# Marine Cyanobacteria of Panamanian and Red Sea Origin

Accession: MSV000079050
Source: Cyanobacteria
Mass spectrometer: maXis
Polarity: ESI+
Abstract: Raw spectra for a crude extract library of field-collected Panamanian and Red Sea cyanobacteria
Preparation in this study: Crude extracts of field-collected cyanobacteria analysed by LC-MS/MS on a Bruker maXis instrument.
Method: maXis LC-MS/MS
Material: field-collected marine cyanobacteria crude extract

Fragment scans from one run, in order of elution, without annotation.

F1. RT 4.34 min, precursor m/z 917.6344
114.0901 [208] / 142.0847 [441] / 156.0959 [172] / 156.1145 [183] / 226.1641 [204] / 227.1766 [584] / 268.2250 [211] / 296.1971 [190] / 338.2398 [308] / 409.2796 [204] / 451.3342 [290] / 520.4180 [158] / 522.3569 [147] / 551.8744 [237] / 564.3941 [222] / 565.4307 [186] / 578.3956 [179] / 592.3893 [204] / 635.2665 [147] / 644.4272 [204] / 677.9781 [416] / 785.4979 [348] / 917.6406 [1000]

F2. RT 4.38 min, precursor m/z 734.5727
105.0763 [67] / 111.0801 [100] / 123.0763 [66] / 129.0709 [66] / 133.0954 [71] / 137.0946 [106] / 138.1259 [61] / 145.0982 [113] / 171.1158 [67] / 177.1246 [73] / 178.1387 [79] / 195.1135 [81] / 199.1709 [94] / 203.1434 [71] / 207.0960 [74] / 221.1565 [67] / 247.1704 [79] / 259.1764 [57] / 349.1622 [64] / 389.2625 [68] / 407.2072 [58] / 407.2906 [119] / 503.3716 [54] / 599.4489 [125] / 670.5042 [75] / 703.5591 [66] / 731.4643 [57] / 734.5746 [1000]

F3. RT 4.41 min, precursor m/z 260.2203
106.0871 [227] / 117.0679 [45] / 119.0831 [39] / 132.0797 [83] / 133.0881 [42] / 135.0775 [66] / 135.0986 [35] / 136.8307 [44] / 146.0980 [197] / 147.1032 [60] / 155.1409 [28] / 162.0749 [44] / 174.1240 [28] / 198.1873 [43] / 199.1681 [233] / 200.1704 [66] / 202.1586 [86] / 242.2143 [39] / 258.2220 [1000] / 260.2231 [341]

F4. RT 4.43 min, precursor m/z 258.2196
106.0847 [32] / 131.0878 [32] / 132.0803 [92] / 133.0884 [182] / 134.0910 [34] / 143.0889 [39] / 146.0968 [260] / 147.1019 [69] / 160.1128 [106] / 161.1129 [24] / 174.1275 [35] / 199.1698 [68] / 200.1717 [37] / 201.1888 [35] / 202.1555 [38] / 256.2026 [46] / 258.2224 [1000]

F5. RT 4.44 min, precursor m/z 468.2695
133.1016 [374] / 135.0802 [336] / 143.0946 [419] / 145.1010 [355] / 161.1066 [406] / 170.1129 [277] / 173.0950 [297] / 191.1069 [1000] / 192.1118 [323] / 211.0972 [277] / 220.1346 [374] / 227.1776 [606] / 252.1294 [439] / 285.1412 [374] / 295.1019 [290] / 305.1626 [277] / 337.2607 [387] / 346.2062 [277] / 386.2374 [329] / 399.1447 [329] / 409.2599 [413] / 412.2790 [523] / 413.2863 [297] / 414.2749 [387] / 431.2981 [323] / 452.2647 [387] / 465.2472 [677] / 465.6889 [387]

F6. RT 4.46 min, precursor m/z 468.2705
109.0688 [56] / 135.0793 [37] / 157.0845 [34] / 161.1004 [46] / 170.1199 [42] / 171.1176 [50] / 173.0936 [46] / 191.1047 [170] / 195.1130 [76] / 207.1421 [52] / 212.1062 [55] / 213.1677 [56] / 217.1234 [71] / 240.1856 [53] / 255.1546 [33] / 281.1287 [36] / 320.1974 [55] / 394.2395 [58] / 412.2876 [76] / 413.2816 [39] / 430.2982 [54] / 448.3119 [58] / 466.2471 [69] / 466.7250 [57] / 468.2750 [1000]

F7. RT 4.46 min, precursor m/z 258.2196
96.0519 [72] / 132.0810 [53] / 133.0854 [140] / 134.0928 [52] / 146.0971 [248] / 147.0987 [54] / 160.1139 [48] / 188.1444 [61] / 189.0882 [72] / 207.0360 [48] / 210.1141 [64] / 258.2217 [1000]

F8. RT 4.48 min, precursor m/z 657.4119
100.1108 [207] / 198.1131 [102] / 216.1213 [64] / 284.1876 [49] / 295.1616 [109] / 308.1990 [61] / 309.1814 [84] / 329.2036 [61] / 343.2247 [105] / 440.7794 [65] / 441.7946 [54] / 455.3007 [53] / 485.0944 [49] / 490.3387 [51] / 497.3249 [62] / 499.8374 [61] / 505.8200 [56] / 506.3400 [144] / 506.8463 [73] / 507.3370 [97] / 513.3442 [171] / 513.8506 [103] / 514.3572 [58] / 521.8345 [54] / 654.4576 [77] / 655.4048 [463] / 655.9059 [295] / 657.4172 [1000]

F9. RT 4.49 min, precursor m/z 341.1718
107.0483 [100] / 135.0785 [195] / 143.0890 [108] / 145.0648 [128] / 146.0694 [72] / 155.0861 [59] / 158.0744 [68] / 160.0511 [80] / 161.0963 [58] / 173.0951 [1000] / 174.0989 [86] / 181.0557 [78] / 191.1052 [51] / 192.1113 [93] / 193.0967 [115] / 199.0635 [81] / 208.0821 [84] / 209.1169 [108] / 240.2319 [197] / 242.2398 [78] / 247.1239 [88] / 293.1533 [119] / 315.2028 [77] / 325.1368 [93] / 339.2483 [104] / 341.1729 [150]

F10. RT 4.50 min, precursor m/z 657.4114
100.1119 [150] / 132.1013 [68] / 155.0801 [57] / 156.0988 [49] / 184.0941 [62] / 199.1092 [42] / 199.1478 [53] / 209.1143 [51] / 211.1440 [51] / 261.1743 [42] / 308.1969 [73] / 309.1786 [43] / 343.2189 [133] / 368.2091 [43] / 376.2305 [42] / 377.2309 [48] / 397.2558 [60] / 506.3468 [62] / 506.8429 [46] / 513.3425 [80] / 513.8457 [89] / 514.3426 [92] / 593.3657 [63] / 625.3965 [46] / 654.4493 [54] / 655.4029 [440] / 655.9056 [234] / 657.4147 [1000]

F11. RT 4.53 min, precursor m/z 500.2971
109.1018 [87] / 135.0795 [124] / 160.1383 [112] / 185.1285 [62] / 191.1044 [95] / 195.1384 [130] / 206.0898 [65] / 236.0054 [84] / 245.0735 [79] / 253.1096 [59] / 307.1739 [72] / 312.2296 [62] / 314.0907 [87] / 330.0961 [62] / 367.3315 [79] / 386.2350 [141] / 387.2373 [76] / 483.3363 [57] / 497.1809 [61] / 497.2171 [64] / 498.2319 [95] / 498.2734 [66] / 498.2919 [52] / 498.3080 [116] / 500.3008 [1000]

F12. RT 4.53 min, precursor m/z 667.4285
100.1125 [252] / 132.1017 [189] / 198.1150 [125] / 243.1749 [141] / 268.1678 [139] / 309.1799 [309] / 310.2290 [112] / 311.1929 [204] / 325.7063 [198] / 326.2058 [136] / 326.7119 [139] / 342.2275 [116] / 343.2225 [353] / 398.2646 [185] / 438.2902 [231] / 456.2524 [127] / 504.3324 [127] / 507.3113 [106] / 509.3254 [120] / 513.3447 [1000] / 513.8421 [557] / 514.3485 [160] / 664.4116 [183] / 664.9095 [284] / 665.3732 [107] / 665.4090 [266] / 665.4421 [205] / 667.4191 [147]

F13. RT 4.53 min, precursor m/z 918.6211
142.0841 [280] / 155.0972 [241] / 168.1027 [812] / 215.0005 [222] / 235.1224 [153] / 242.1382 [211] / 265.1989 [238] / 283.1995 [667] / 284.1949 [195] / 336.2147 [218] / 337.2158 [218] / 388.7051 [260] / 396.2850 [146] / 398.2643 [372] / 413.2720 [172] / 450.2904 [268] / 451.2889 [226] / 563.3785 [414] / 564.3740 [241] / 639.3872 [222] / 660.2744 [234] / 789.9958 [245] / 915.5708 [280] / 918.6232 [1000]

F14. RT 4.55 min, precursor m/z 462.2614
105.0692 [180] / 130.8805 [81] / 134.0943 [72] / 135.0812 [142] / 160.1115 [75] / 164.1015 [85] / 178.1249 [65] / 183.0978 [87] / 191.1038 [186] / 193.1009 [80] / 211.1340 [125] / 214.0890 [83] / 243.1705 [180] / 253.1060 [84] / 282.1865 [66] / 294.7107 [84] / 313.1543 [84] / 324.1776 [122] / 440.2403 [65] / 450.8107 [56] / 459.3210 [95] / 460.2872 [62] / 462.2629 [1000]

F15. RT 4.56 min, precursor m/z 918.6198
114.0894 [171] / 168.1033 [387] / 186.1091 [155] / 227.1712 [200] / 265.1843 [128] / 283.2012 [277] / 284.2086 [251] / 293.1933 [155] / 337.2052 [237] / 342.0679 [155] / 343.2253 [128] / 347.1868 [155] / 396.2950 [139] / 412.2638 [144] / 450.2950 [117] / 451.2696 [120] / 451.2986 [208] / 452.2941 [117] / 536.2619 [131] / 563.3748 [475] / 676.4649 [133] / 677.9961 [128] / 693.4545 [155] / 790.0089 [157] / 915.5389 [101] / 918.6233 [1000]

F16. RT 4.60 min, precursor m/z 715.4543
169.1046 [65] / 181.0875 [43] / 195.1389 [43] / 339.1849 [53] / 348.1667 [56] / 357.2173 [53] / 375.2101 [48] / 377.2570 [53] / 387.2124 [45] / 400.8566 [71] / 514.3648 [71] / 556.8519 [66] / 572.3874 [45] / 598.1781 [71] / 600.6765 [59] / 651.4136 [50] / 673.4528 [46] / 683.4445 [57] / 684.4282 [79] / 711.4571 [78] / 712.4797 [137] / 713.4650 [154] / 715.4569 [1000]

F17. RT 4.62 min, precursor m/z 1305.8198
100.1123 [227] / 157.1402 [89] / 228.1611 [106] / 293.1884 [158] / 308.1972 [256] / 309.1981 [132] / 311.1976 [209] / 326.2097 [88] / 343.2209 [473] / 344.2190 [94] / 394.2428 [94] / 438.2956 [1000] / 439.2990 [306] / 440.2942 [104] / 453.3111 [132] / 509.3307 [92] / 523.3219 [91] / 535.3526 [459] / 536.3476 [197] / 542.3563 [102] / 567.3771 [350] / 568.3766 [188] / 650.4022 [125] / 683.4315 [99] / 795.5139 [130] / 796.5179 [104] / 1303.8323 [163] / 1305.8301 [528]

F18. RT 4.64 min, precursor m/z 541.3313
105.0704 [34] / 114.0542 [39] / 114.0888 [67] / 129.0542 [30] / 158.1163 [60] / 173.0921 [37] / 179.1393 [30] / 186.1100 [146] / 195.1110 [29] / 197.1229 [40] / 213.1658 [28] / 267.1643 [35] / 281.1747 [30] / 296.1992 [40] / 298.2114 [34] / 323.2201 [29] / 325.1522 [33] / 335.2336 [42] / 397.2547 [51] / 398.2635 [75] / 399.2703 [44] / 409.2742 [29] / 477.2812 [34] / 489.4977 [41] / 509.3005 [46] / 538.4086 [32] / 539.3431 [29] / 541.3340 [1000]

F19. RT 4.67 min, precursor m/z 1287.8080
100.1120 [268] / 101.1145 [131] / 128.1104 [63] / 198.1115 [73] / 228.1577 [161] / 293.1809 [59] / 296.1931 [96] / 308.1967 [380] / 309.2035 [62] / 311.1971 [291] / 312.1957 [78] / 315.2259 [98] / 326.2438 [73] / 343.2224 [461] / 344.2297 [100] / 345.2295 [73] / 390.2366 [75] / 438.2951 [716] / 439.2980 [260] / 470.3143 [70] / 535.3481 [1000] / 536.3519 [472] / 537.3470 [126] / 567.3732 [463] / 568.3749 [276] / 650.4147 [80] / 947.6116 [65] / 1287.8140 [855]

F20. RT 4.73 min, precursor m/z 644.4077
100.1121 [1000] / 101.1152 [147] / 126.0554 [118] / 156.1022 [133] / 183.1515 [125] / 184.0963 [215] / 198.1118 [144] / 268.1790 [142] / 284.1908 [352] / 284.6934 [192] / 295.2001 [118] / 308.1965 [260] / 311.1956 [271] / 325.7109 [529] / 326.2091 [179] / 326.2367 [191] / 343.2212 [213] / 438.2989 [268] / 440.7920 [252] / 441.2951 [116] / 535.3481 [163] / 555.8734 [139] / 567.3721 [184] / 592.8804 [222] / 593.3842 [170] / 628.3992 [239] / 628.8995 [351] / 644.4122 [716]

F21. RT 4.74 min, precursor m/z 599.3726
177.1089 [14] / 239.1974 [14] / 259.1731 [15] / 269.1252 [15] / 269.1773 [29] / 291.1982 [20] / 310.2345 [24] / 326.1434 [15] / 349.2073 [21] / 367.2145 [19] / 411.7814 [15] / 412.2133 [19] / 441.2825 [30] / 455.2956 [41] / 456.2889 [18] / 458.3236 [19] / 503.2969 [15] / 525.3810 [18] / 535.3260 [38] / 545.4232 [15] / 565.2422 [22] / 566.2659 [15] / 567.3520 [71] / 569.4162 [16] / 596.8422 [15] / 597.3314 [16] / 597.3959 [205] / 599.3763 [1000]

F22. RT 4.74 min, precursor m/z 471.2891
128.0251 [45] / 133.1040 [37] / 142.0833 [25] / 153.0881 [41] / 170.0539 [28] / 183.1438 [39] / 186.1075 [30] / 195.1339 [25] / 198.1079 [30] / 257.1184 [39] / 269.1610 [41] / 283.1716 [50] / 297.1597 [32] / 358.2263 [44] / 367.7788 [43] / 437.2267 [29] / 439.2625 [34] / 449.6972 [39] / 469.1778 [37] / 469.2951 [30] / 469.3501 [64] / 469.3917 [28] / 471.2921 [1000]

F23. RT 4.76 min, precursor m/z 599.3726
108.0845 [30] / 114.1257 [22] / 137.0938 [26] / 173.0945 [25] / 183.1222 [27] / 205.1198 [23] / 283.1065 [27] / 310.1984 [35] / 310.2315 [82] / 311.2312 [36] / 338.1951 [27] / 339.2199 [32] / 341.1714 [26] / 351.2231 [21] / 376.2531 [22] / 383.2321 [33] / 413.2021 [21] / 441.2767 [43] / 442.2780 [23] / 443.6988 [28] / 455.3013 [54] / 535.3436 [21] / 565.2433 [34] / 567.3459 [55] / 596.3358 [40] / 596.9974 [28] / 597.3976 [260] / 599.3765 [1000]

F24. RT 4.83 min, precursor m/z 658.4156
100.1115 [641] / 198.1145 [80] / 268.1770 [100] / 309.1861 [79] / 343.2221 [156] / 381.2581 [76] / 397.2644 [78] / 438.2952 [136] / 499.3227 [124] / 506.3383 [167] / 507.3361 [140] / 513.3387 [172] / 514.3420 [78] / 520.8565 [110] / 521.8326 [91] / 531.3024 [87] / 567.3695 [135] / 593.3697 [126] / 613.4155 [89] / 625.3896 [94] / 626.4041 [93] / 639.3814 [90] / 655.4077 [927] / 655.6031 [85] / 655.9030 [718] / 656.4045 [744] / 656.9003 [200] / 658.4237 [1000]

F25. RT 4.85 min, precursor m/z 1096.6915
186.1180 [30] / 187.1217 [16] / 265.1849 [14] / 298.2093 [19] / 299.1960 [24] / 351.1248 [20] / 396.2779 [31] / 398.2599 [56] / 399.2610 [16] / 400.2778 [16] / 409.2883 [13] / 412.2780 [117] / 413.2816 [20] / 450.2903 [13] / 535.3879 [17] / 563.3857 [34] / 566.3934 [26] / 578.3709 [37] / 579.3862 [13] / 631.2014 [17] / 664.8950 [13] / 673.3703 [13] / 693.4617 [18] / 715.4356 [17] / 749.5173 [26] / 814.5310 [14] / 1094.6803 [40] / 1096.6986 [1000]

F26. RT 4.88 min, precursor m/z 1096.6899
168.1014 [18] / 186.1120 [33] / 398.2633 [55] / 399.2709 [32] / 409.2785 [17] / 412.2815 [64] / 522.3680 [25] / 525.3615 [18] / 563.3762 [41] / 564.3868 [30] / 587.3679 [19] / 678.4625 [16] / 749.5169 [22] / 1086.7251 [21] / 1091.7314 [18] / 1094.6963 [34] / 1096.6997 [1000]

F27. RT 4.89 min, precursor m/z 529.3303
105.0695 [32] / 125.1274 [34] / 131.0468 [37] / 137.0937 [36] / 158.1223 [58] / 165.0932 [32] / 169.1248 [30] / 186.1163 [84] / 187.1113 [25] / 213.1633 [22] / 282.1809 [72] / 298.2106 [42] / 350.1936 [35] / 355.1931 [27] / 384.2508 [25] / 398.2588 [40] / 399.2657 [47] / 494.3322 [80] / 497.2993 [34] / 526.3408 [34] / 527.8298 [27] / 529.3331 [1000]

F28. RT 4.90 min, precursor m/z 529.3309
114.0629 [63] / 151.1233 [41] / 158.1164 [59] / 186.1113 [219] / 187.1199 [37] / 199.1544 [42] / 213.1613 [59] / 267.1793 [31] / 282.1779 [96] / 298.2116 [38] / 319.6818 [42] / 336.2068 [37] / 361.2212 [45] / 381.1598 [45] / 384.2655 [65] / 395.2726 [33] / 398.2610 [53] / 526.3585 [43] / 527.2395 [28] / 527.3284 [73] / 529.3328 [1000]

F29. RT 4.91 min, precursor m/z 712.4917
97.0643 [97] / 129.0550 [147] / 130.0546 [79] / 133.0934 [105] / 179.1169 [102] / 191.1075 [87] / 209.1076 [103] / 209.1348 [95] / 297.0956 [100] / 331.1548 [100] / 339.0954 [97] / 369.2027 [100] / 381.2763 [106] / 499.3243 [102] / 513.3386 [118] / 517.3471 [84] / 523.3848 [77] / 541.3988 [95] / 557.3603 [121] / 558.3657 [223] / 629.8945 [92] / 675.3813 [110] / 681.4441 [132] / 683.4268 [105] / 689.2005 [84] / 707.7310 [77] / 710.4678 [324] / 712.4957 [1000]

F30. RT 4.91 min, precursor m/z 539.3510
91.0566 [76] / 114.0534 [161] / 155.1167 [111] / 158.1173 [124] / 170.1140 [111] / 183.1120 [289] / 186.1135 [571] / 187.1124 [141] / 211.1402 [97] / 227.1807 [107] / 267.1669 [79] / 282.1815 [141] / 283.2030 [105] / 296.1971 [226] / 300.1716 [84] / 325.1629 [133] / 326.2398 [76] / 351.1322 [75] / 395.2578 [112] / 398.2644 [1000] / 399.2643 [363] / 409.2708 [70] / 498.4919 [68] / 508.3506 [434] / 509.3484 [65] / 510.3634 [73] / 537.3428 [91] / 539.3547 [183]

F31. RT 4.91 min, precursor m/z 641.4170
100.1116 [600] / 156.1016 [249] / 181.0951 [181] / 184.0968 [281] / 211.1458 [207] / 216.1252 [245] / 284.1874 [210] / 308.1966 [371] / 311.1998 [199] / 343.2208 [357] / 438.2962 [242] / 440.7938 [431] / 441.2901 [255] / 504.3344 [203] / 555.8719 [437] / 556.3680 [158] / 556.8760 [158] / 567.3747 [379] / 576.8671 [285] / 577.3787 [197] / 577.8743 [204] / 592.8812 [1000] / 593.3823 [709] / 593.8854 [172] / 628.3977 [615] / 628.9052 [255] / 629.4006 [156] / 641.4247 [444]

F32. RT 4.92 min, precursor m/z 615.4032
109.0991 [14] / 111.0992 [12] / 131.0859 [27] / 137.0970 [22] / 173.1322 [16] / 181.0747 [11] / 181.1193 [11] / 189.1276 [18] / 191.1096 [11] / 202.2227 [13] / 225.0396 [12] / 249.1512 [11] / 283.1768 [14] / 334.1439 [12] / 381.2625 [12] / 416.2571 [12] / 447.7382 [13] / 455.2977 [16] / 481.3116 [14] / 525.2870 [14] / 575.5691 [12] / 581.3627 [13] / 585.2552 [11] / 612.4118 [20] / 613.2773 [12] / 613.3291 [10] / 613.3882 [39] / 615.4064 [1000]

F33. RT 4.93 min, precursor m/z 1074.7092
158.1217 [65] / 183.1104 [78] / 186.1118 [264] / 187.1158 [65] / 282.1885 [55] / 283.2019 [63] / 285.1860 [90] / 296.1928 [85] / 298.2122 [57] / 385.2452 [62] / 395.2617 [74] / 396.2664 [70] / 398.2643 [1000] / 399.2675 [308] / 511.3532 [57] / 564.3730 [321] / 565.3806 [127] / 566.3846 [50] / 677.4608 [267] / 678.4642 [128] / 693.4514 [208] / 694.4590 [95] / 792.5241 [113] / 793.5329 [67] / 905.6071 [81] / 906.6251 [98] / 1072.7228 [55] / 1074.7157 [152]

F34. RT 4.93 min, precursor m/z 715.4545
129.0578 [97] / 184.0790 [76] / 195.1380 [62] / 257.1854 [94] / 343.1249 [48] / 375.2061 [48] / 395.1912 [70] / 557.3569 [90] / 564.3589 [49] / 567.8128 [70] / 568.3304 [97] / 568.9417 [69] / 571.3759 [76] / 600.4037 [63] / 607.4135 [54] / 639.4445 [68] / 651.4096 [46] / 654.4144 [46] / 683.4395 [114] / 684.4409 [82] / 708.8286 [65] / 712.4968 [129] / 713.4808 [773] / 715.4617 [1000]

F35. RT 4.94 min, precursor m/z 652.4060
100.1104 [1000] / 132.1016 [265] / 150.0909 [262] / 162.1103 [257] / 211.1409 [425] / 214.1480 [262] / 284.6960 [273] / 295.1645 [312] / 297.1863 [286] / 309.1813 [318] / 310.2329 [575] / 311.2006 [333] / 311.2332 [252] / 312.1982 [244] / 326.2368 [252] / 343.2211 [480] / 363.1541 [522] / 427.3007 [341] / 441.2993 [249] / 499.3282 [564] / 499.8367 [365] / 506.3348 [879] / 506.8399 [444] / 522.3389 [239] / 601.3774 [241] / 644.4041 [622] / 644.9153 [352] / 652.4096 [446]

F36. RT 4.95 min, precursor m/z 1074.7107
155.1150 [29] / 183.1111 [62] / 186.1134 [299] / 268.1774 [38] / 282.1821 [73] / 283.1956 [34] / 285.1811 [75] / 296.1976 [69] / 298.2111 [29] / 395.2625 [89] / 398.2646 [1000] / 399.2703 [196] / 400.2653 [26] / 508.3498 [31] / 511.3460 [48] / 564.3738 [306] / 565.3746 [91] / 566.3876 [54] / 677.4615 [101] / 678.4559 [74] / 693.4544 [162] / 694.4568 [52] / 792.5142 [44] / 889.6069 [26] / 905.6041 [95] / 1060.7104 [31] / 1072.7538 [26] / 1074.7131 [116]

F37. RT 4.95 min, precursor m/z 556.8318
137.0981 [88] / 142.0797 [91] / 186.1120 [260] / 196.1317 [200] / 197.1317 [111] / 239.1779 [146] / 251.1421 [97] / 267.1698 [104] / 325.1797 [90] / 339.2016 [107] / 352.2112 [164] / 394.2691 [144] / 407.7433 [93] / 412.2794 [116] / 414.7586 [120] / 416.7399 [91] / 425.2699 [114] / 426.2969 [108] / 431.2694 [111] / 450.8072 [108] / 455.2771 [147] / 472.2855 [147] / 473.7551 [91] / 490.3532 [90] / 507.3042 [88] / 510.2132 [93] / 522.3735 [91] / 556.8362 [1000]

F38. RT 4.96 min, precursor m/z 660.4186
100.1105 [348] / 156.1033 [124] / 199.1425 [260] / 293.1901 [138] / 295.1655 [201] / 296.1710 [147] / 308.1986 [250] / 309.1794 [317] / 311.1965 [235] / 325.7090 [278] / 326.2068 [135] / 343.2221 [412] / 398.2678 [157] / 438.2910 [264] / 439.2969 [173] / 441.3023 [123] / 493.2967 [121] / 506.3376 [306] / 506.8433 [122] / 507.3344 [213] / 513.3471 [1000] / 513.8455 [710] / 514.3489 [234] / 567.3772 [202] / 568.3820 [149] / 625.3936 [134] / 657.4139 [296] / 658.4202 [305]

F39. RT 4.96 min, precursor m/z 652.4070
100.1112 [1000] / 146.1184 [320] / 150.0917 [332] / 166.0847 [316] / 199.1404 [446] / 295.1656 [386] / 308.1967 [376] / 309.1802 [709] / 310.2348 [592] / 311.1953 [307] / 325.7036 [430] / 329.2031 [370] / 333.7035 [833] / 343.2240 [592] / 344.2242 [449] / 363.1525 [544] / 499.3283 [842] / 499.8215 [674] / 506.3371 [722] / 506.8426 [583] / 507.3418 [364] / 625.3853 [503] / 635.4138 [329] / 644.3975 [712] / 644.9161 [396] / 649.3902 [323] / 649.9133 [307] / 652.4131 [598]

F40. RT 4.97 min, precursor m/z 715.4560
155.1134 [44] / 215.1441 [46] / 267.1808 [42] / 310.2316 [82] / 315.1535 [46] / 316.1817 [42] / 401.1956 [45] / 413.2920 [42] / 420.2226 [44] / 456.2580 [44] / 507.1092 [42] / 534.2866 [52] / 557.3630 [100] / 563.8279 [54] / 567.8441 [52] / 568.3187 [41] / 568.8277 [55] / 569.8211 [46] / 571.3715 [123] / 572.3785 [48] / 573.3943 [44] / 601.3253 [52] / 639.4745 [43] / 683.4257 [86] / 711.4944 [50] / 712.4980 [119] / 713.4855 [447] / 715.4587 [1000]

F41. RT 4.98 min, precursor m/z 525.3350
91.0528 [70] / 149.1324 [73] / 181.1227 [74] / 188.1051 [73] / 193.0718 [64] / 195.1311 [55] / 253.1633 [64] / 283.1710 [47] / 297.1367 [63] / 321.6883 [68] / 325.1527 [73] / 337.1499 [47] / 523.2937 [95] / 525.3382 [1000]

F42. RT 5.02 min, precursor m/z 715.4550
151.0411 [15] / 154.0887 [9] / 191.1046 [12] / 195.1382 [13] / 397.2574 [20] / 407.2092 [11] / 497.3496 [21] / 501.3179 [11] / 502.3181 [10] / 523.3608 [11] / 539.3649 [10] / 541.3691 [18] / 555.3890 [9] / 556.8196 [10] / 557.3619 [19] / 571.3799 [44] / 572.3856 [13] / 573.3804 [11] / 619.3802 [24] / 640.4766 [11] / 651.4023 [22] / 653.4287 [11] / 683.4318 [91] / 684.4359 [24] / 711.4753 [12] / 712.4977 [11] / 713.4772 [158] / 715.4594 [1000]

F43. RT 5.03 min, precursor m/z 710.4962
129.0561 [384] / 131.0801 [314] / 137.0959 [302] / 169.1208 [457] / 179.1047 [273] / 195.1303 [384] / 241.1606 [359] / 253.1741 [437] / 257.1852 [282] / 359.2263 [282] / 412.2806 [380] / 467.3051 [367] / 469.2919 [641] / 501.3208 [1000] / 502.3260 [327] / 503.3274 [282] / 513.3383 [302] / 516.3408 [375] / 524.3116 [294] / 557.3715 [408] / 558.3574 [396] / 565.3750 [449] / 571.3820 [527] / 639.4231 [306] / 661.4505 [367] / 663.3971 [388] / 683.4313 [339] / 693.4894 [527]

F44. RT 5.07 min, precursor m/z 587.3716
137.0960 [43] / 143.0866 [27] / 173.1320 [28] / 175.0529 [29] / 177.1283 [26] / 178.0523 [27] / 184.0965 [44] / 186.1432 [26] / 248.1942 [21] / 251.1835 [20] / 253.1903 [24] / 279.2001 [32] / 282.2053 [27] / 288.2854 [20] / 321.1937 [22] / 322.2320 [20] / 357.2735 [19] / 373.1293 [21] / 397.2891 [36] / 450.8025 [27] / 453.2842 [28] / 527.6550 [27] / 567.2549 [24] / 584.3492 [18] / 584.3875 [38] / 585.8510 [20] / 587.3766 [1000]

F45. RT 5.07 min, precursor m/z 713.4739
135.0805 [34] / 137.0943 [52] / 179.1819 [44] / 278.1677 [49] / 303.6721 [43] / 343.1652 [55] / 356.2016 [35] / 402.2411 [52] / 464.2578 [49] / 499.3252 [41] / 504.3003 [57] / 510.3117 [42] / 542.7692 [41] / 557.3653 [113] / 558.3611 [49] / 567.8304 [47] / 568.3247 [52] / 571.3784 [39] / 572.3738 [35] / 676.3220 [44] / 682.4736 [37] / 683.4351 [54] / 687.2637 [41] / 692.3880 [48] / 710.3749 [51] / 710.4750 [53] / 711.4689 [85] / 713.4813 [1000]

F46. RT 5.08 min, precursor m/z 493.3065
145.0709 [53] / 185.1359 [50] / 280.1758 [69] / 289.6930 [71] / 437.2639 [50] / 438.7715 [46] / 439.2624 [69] / 490.2746 [54] / 493.3127 [1000]

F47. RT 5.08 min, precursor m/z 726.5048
111.0782 [53] / 195.1360 [53] / 331.1982 [53] / 369.2063 [53] / 371.1752 [34] / 373.1563 [35] / 387.2545 [33] / 395.2546 [33] / 437.1969 [149] / 438.2073 [33] / 450.2874 [50] / 475.2495 [56] / 493.9388 [50] / 526.3425 [50] / 539.7963 [35] / 556.8478 [42] / 557.3661 [42] / 573.8541 [52] / 574.8143 [45] / 627.4191 [71] / 695.4394 [39] / 723.3316 [35] / 723.4141 [53] / 723.4797 [47] / 724.3437 [40] / 724.4887 [197] / 724.9031 [42] / 726.5112 [1000]

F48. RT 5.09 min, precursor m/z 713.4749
143.0317 [53] / 173.0966 [45] / 179.1066 [41] / 209.0325 [57] / 365.7138 [54] / 401.7370 [64] / 402.1836 [55] / 441.2779 [42] / 449.1904 [55] / 467.3219 [45] / 488.9078 [54] / 499.3214 [54] / 516.2634 [52] / 541.8192 [52] / 541.8516 [59] / 549.8810 [60] / 556.8229 [46] / 557.3653 [136] / 557.8429 [51] / 558.3991 [52] / 563.3731 [46] / 566.3156 [54] / 567.8257 [52] / 568.3087 [43] / 651.4010 [52] / 682.4470 [49] / 689.2927 [71] / 713.4794 [1000]

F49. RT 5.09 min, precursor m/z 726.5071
142.0802 [44] / 155.0702 [50] / 247.1674 [58] / 307.1775 [47] / 310.2750 [50] / 339.2057 [47] / 371.1602 [39] / 400.1984 [34] / 437.1981 [113] / 438.1933 [38] / 556.8353 [34] / 573.8769 [42] / 575.8184 [41] / 589.3888 [38] / 597.3909 [79] / 619.3759 [60] / 630.2980 [50] / 631.3708 [34] / 663.3929 [50] / 681.4576 [38] / 683.3017 [49] / 696.4796 [41] / 711.4799 [52] / 723.3243 [70] / 723.4821 [74] / 724.4915 [110] / 724.9054 [52] / 726.5106 [1000]

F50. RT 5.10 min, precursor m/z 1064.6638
156.1022 [65] / 186.1093 [40] / 298.2172 [63] / 384.2508 [85] / 398.2624 [308] / 399.2652 [127] / 413.2833 [62] / 564.3773 [121] / 564.4542 [52] / 565.3685 [43] / 679.4500 [145] / 680.4288 [44] / 778.5003 [44] / 831.8066 [60] / 1044.6879 [55] / 1060.6976 [59] / 1064.6694 [1000]

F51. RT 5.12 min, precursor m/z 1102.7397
156.1047 [95] / 186.1136 [198] / 225.1604 [70] / 281.3052 [70] / 299.1981 [72] / 398.2565 [70] / 412.2790 [1000] / 413.2833 [362] / 436.2739 [114] / 522.3575 [112] / 523.3369 [76] / 525.3610 [146] / 549.3555 [71] / 578.3885 [425] / 579.3897 [76] / 691.4743 [150] / 692.4781 [101] / 749.5206 [134] / 750.5221 [101] / 917.7021 [71] / 935.6826 [71] / 1088.7311 [90] / 1097.7034 [422] / 1098.7054 [485] / 1099.7065 [251] / 1100.7085 [141] / 1100.7308 [101] / 1102.7433 [272]
